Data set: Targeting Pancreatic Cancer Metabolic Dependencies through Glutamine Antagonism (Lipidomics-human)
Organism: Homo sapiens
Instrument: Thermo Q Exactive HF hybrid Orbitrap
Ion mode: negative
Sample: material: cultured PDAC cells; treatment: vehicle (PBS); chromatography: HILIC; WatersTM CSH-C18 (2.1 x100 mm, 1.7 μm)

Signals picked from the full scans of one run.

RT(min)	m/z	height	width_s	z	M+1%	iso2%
5.55	135.9699	3.2e4	25	-	-	-
5.55	77.7775	2.8e4	11	-	-	-
5.55	172.0620	2.0e4	13	-	-	-
5.55	77.7440	1.9e4	24	-	-	-
5.57	121.4878	3.2e4	15	-	-	-
5.57	91.0364	2.1e4	19	-	-	-
5.57	486.0353	1.9e4	23	-	-	-
5.59	420.1251	2.0e4	21	-	-	-
5.59	111.0184	2.0e4	17	-	-	-
5.61	121.5331	2.9e4	19	-	-	-
5.61	121.4887	2.6e4	9	-	-	-
5.61	167.0568	1.9e4	23	-	-	-
5.61	114.0544	1.8e4	19	-	-	-
5.64	134.0174	3.1e4	5	-	-	-
5.64	130.0400	3.0e4	14	-	-	-
5.64	147.0667	3.0e4	8	-	-	-
5.64	198.0776	1.9e4	13	-	-	-
5.70	125.8986	4.8e4	17	-	-	-
5.70	162.9591	3.5e4	37	-	-	-
5.70	196.0395	2.7e4	25	-	-	-
5.70	433.1129	2.6e4	15	-	-	-
5.70	114.0549	2.3e4	24	-	-	-
5.72	134.0732	2.9e4	12	-	-	-
5.72	188.9387	2.0e4	17	-	-	-
5.74	94.9629	4.9e4	11	-	-	-
5.74	163.0618	4.5e4	11	-	-	-
5.74	169.0972	3.4e4	29	-	-	-
5.74	106.0599	3.4e4	11	-	-	-
5.74	162.0222	2.4e4	18	-	-	-
5.74	107.0153	1.8e4	16	-	-	-
5.77	220.0387	4.4e4	17	-	-	-
5.77	121.4895	2.3e4	9	-	-	-
5.79	171.0669	2.6e4	30	-	-	-
5.81	114.9351	6.9e4	15	-	-	-
5.81	133.0507	3.4e4	24	-	-	-
5.81	186.0777	3.4e4	13	-	-	-
5.81	134.0358	2.7e4	9	-	-	-
5.81	122.0345	2.4e4	14	-	-	-
5.81	121.4879	2.4e4	11	-	-	-
5.81	107.0147	2.3e4	13	-	-	-
